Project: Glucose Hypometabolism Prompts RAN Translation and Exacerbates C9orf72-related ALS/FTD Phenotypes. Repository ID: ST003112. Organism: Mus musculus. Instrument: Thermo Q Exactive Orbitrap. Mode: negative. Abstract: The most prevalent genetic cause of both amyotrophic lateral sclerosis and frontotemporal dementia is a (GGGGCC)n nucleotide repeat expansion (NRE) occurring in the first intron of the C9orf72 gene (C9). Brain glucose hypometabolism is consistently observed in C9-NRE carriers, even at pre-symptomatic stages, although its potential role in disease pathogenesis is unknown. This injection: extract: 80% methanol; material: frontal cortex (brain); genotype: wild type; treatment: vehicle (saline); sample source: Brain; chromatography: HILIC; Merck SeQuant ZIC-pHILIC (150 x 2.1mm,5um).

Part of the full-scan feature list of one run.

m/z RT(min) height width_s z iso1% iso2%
128.031 0.13 3.0e4 18 - - -
135.031 0.41 2.9e4 5 - - -
135.031 0.47 3.2e4 10 - - -
135.031 0.66 3.6e4 12 - - -
105.019 0.79 7.8e4 11 - - -
125.900 0.79 2.5e4 27 - - -
119.030 0.82 2.2e4 23 - - -
135.031 0.89 2.9e4 7 - - -
105.019 0.91 8.4e4 15 - - -
125.900 0.91 2.1e4 5 - - -
125.900 1.05 2.1e4 11 - - -
127.004 1.11 5.2e4 14 - - -
128.031 1.14 2.9e4 52 - - -
119.031 1.14 2.2e4 44 - - -
127.004 1.27 4.9e4 12 - - -
105.019 1.34 7.9e4 18 - - -
119.031 1.34 2.5e4 34 - - -
125.900 1.43 2.4e4 22 - - -
127.004 1.48 4.9e4 8 - - -
135.031 1.66 3.9e4 132 - - -
125.900 1.71 2.8e4 30 - - -
128.031 1.71 2.6e4 18 - - -
119.031 1.71 2.2e4 40 - - -
128.031 1.78 2.7e4 19 - - -
165.041 1.87 8.2e4 16 - - -
434.266 1.91 1.5e5 14 1 26 -
313.079 1.91 5.1e4 21 - - -
128.031 1.93 2.7e4 26 - - -
119.031 1.93 2.3e4 28 - - -
170.833 1.95 2.1e5 38 - - -
168.836 1.95 1.3e5 34 - - -
374.245 1.95 1.2e5 14 1 21 -
376.969 1.95 7.5e4 12 - - -
174.829 1.95 4.8e4 31 - - -
265.148 1.95 3.9e4 12 - - -
445.200 1.95 3.0e4 17 - - -
250.976 1.95 2.6e4 10 - - -
223.028 2.00 2.6e4 24 - - -
239.060 2.02 1.2e5 22 - - -
125.900 2.02 2.2e4 10 - - -
282.948 2.02 1.8e4 9 - - -
279.127 2.04 6.1e4 10 - - -
369.980 2.04 2.8e4 9 - - -
211.134 2.04 2.5e4 16 - - -
425.276 2.04 2.5e4 13 - - -
119.039 2.06 2.8e4 98 - - -
367.234 2.08 3.6e4 12 - - -
281.143 2.11 2.7e4 9 - - -
128.031 2.13 1.8e4 5 - - -
239.129 2.15 2.2e5 10 1 15 -
274.980 2.15 9.9e4 7 - - -
225.062 2.15 4.4e4 13 - - -
195.139 2.15 2.3e4 10 - - -
125.900 2.17 2.7e4 13 - - -
233.046 2.19 1.2e5 9 - - -
383.229 2.19 5.2e4 12 1 23 -
128.040 2.19 3.1e4 63 - - -
236.097 2.21 1.9e4 13 - - -
293.176 2.24 1.8e5 12 1 19 -
166.018 2.24 2.1e4 11 - - -
114.936 2.26 7.8e4 16 - - -
201.150 2.30 3.4e4 13 - - -
244.138 2.30 2.8e4 11 - - -
119.031 2.30 2.2e4 22 - - -
295.122 2.32 3.1e4 13 - - -
125.900 2.35 2.5e4 8 - - -
128.039 2.37 4.4e4 13 - - -
255.010 2.37 2.9e4 9 - - -
128.041 2.37 2.8e4 8 - - -
325.186 2.39 2.0e4 15 - - -
187.134 2.41 4.4e4 15 - - -
114.936 2.44 8.2e4 8 - - -
162.982 2.44 6.2e4 8 - - -
118.993 2.44 2.3e4 7 - - -
215.129 2.46 2.8e4 13 - - -
351.218 2.48 9.9e4 15 1 20 -
229.144 2.48 3.2e4 20 - - -
227.042 2.48 2.0e4 8 - - -
158.127 2.50 3.6e4 15 - - -
128.031 2.50 2.6e4 24 - - -
119.031 2.50 2.5e4 13 - - -
217.144 2.50 2.3e4 13 - - -
213.150 2.50 2.1e4 24 - - -
173.118 2.53 1.1e5 11 - - -
199.134 2.53 3.2e4 22 - - -
144.045 2.55 2.9e4 12 - - -
148.062 2.57 3.4e4 9 - - -
125.900 2.57 2.5e4 18 - - -
114.936 2.59 6.9e4 7 - - -
105.960 2.59 2.4e4 8 - - -
119.031 2.62 2.7e4 12 - - -
128.031 2.62 2.5e4 26 - - -
406.148 2.62 1.9e4 12 - - -
329.190 2.64 5.8e4 12 1 22 -
201.113 2.66 4.2e4 13 - - -
119.039 2.66 3.4e4 63 - - -
177.092 2.66 2.1e4 19 - - -
122.061 2.71 3.0e4 12 - - -
203.129 2.71 2.1e4 27 - - -
136.040 2.75 1.3e5 13 1 8 -
